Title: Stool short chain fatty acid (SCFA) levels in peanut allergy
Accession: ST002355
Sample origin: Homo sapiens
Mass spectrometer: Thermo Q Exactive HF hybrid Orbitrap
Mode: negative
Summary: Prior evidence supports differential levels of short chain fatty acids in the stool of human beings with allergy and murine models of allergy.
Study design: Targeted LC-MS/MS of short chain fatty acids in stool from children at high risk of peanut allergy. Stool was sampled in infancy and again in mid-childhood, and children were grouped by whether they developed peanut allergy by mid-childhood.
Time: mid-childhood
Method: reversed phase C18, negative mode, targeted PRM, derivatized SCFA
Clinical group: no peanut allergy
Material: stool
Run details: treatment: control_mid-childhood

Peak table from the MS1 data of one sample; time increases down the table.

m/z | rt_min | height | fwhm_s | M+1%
362.064 | 6.64 | 6.5e3 | 2 | -
299.935 | 6.65 | 1.7e4 | 3 | -
373.574 | 6.65 | 8.8e3 | 7 | -
211.046 | 6.65 | 1.9e4 | 3 | -
266.115 | 6.66 | 2.3e4 | 3 | -
383.183 | 6.66 | 6.1e3 | 1 | -
195.004 | 6.66 | 5.5e3 | 17 | -
235.990 | 6.67 | 2.5e4 | 7 | -
373.072 | 6.67 | 1.5e4 | 8 | -
304.987 | 6.67 | 5.7e3 | 5 | -
181.009 | 6.68 | 1.6e4 | 78 | -
231.029 | 6.68 | 5.5e3 | 2 | -
191.931 | 6.69 | 5.7e3 | 3 | -
280.058 | 6.69 | 1.2e4 | 3 | -
368.890 | 6.69 | 8.6e3 | 64 | -
315.028 | 6.70 | 6.7e3 | 10 | -
304.071 | 6.70 | 5.8e3 | 2 | -
229.901 | 6.70 | 5.8e3 | 7 | -
238.047 | 6.71 | 1.2e4 | 3 | -
320.904 | 6.71 | 7.5e3 | 16 | -
268.094 | 6.71 | 1.4e4 | 2 | -
198.885 | 6.71 | 5.9e3 | 5 | -
314.100 | 6.72 | 2.2e4 | 2 | -
243.010 | 6.72 | 7.8e3 | 12 | -
168.991 | 6.72 | 6.5e3 | 18 | -
288.937 | 6.73 | 6.0e3 | 6 | -
383.183 | 6.73 | 7.3e3 | 2 | -
194.855 | 6.73 | 7.0e3 | 17 | -
174.998 | 6.73 | 1.1e4 | 14 | -
273.924 | 6.73 | 5.9e3 | 9 | -
152.978 | 6.74 | 5.7e3 | 11 | -
235.861 | 6.74 | 2.4e4 | 10 | -
150.998 | 6.75 | 5.9e3 | 20 | -
327.860 | 6.75 | 5.6e3 | 8 | -
307.142 | 6.75 | 7.0e3 | 2 | -
292.131 | 6.76 | 1.6e4 | 3 | -
209.079 | 6.76 | 1.0e4 | 4 | -
240.911 | 6.76 | 6.4e3 | 21 | -
319.105 | 6.77 | 2.1e4 | 3 | -
377.844 | 6.77 | 6.0e3 | 7 | -
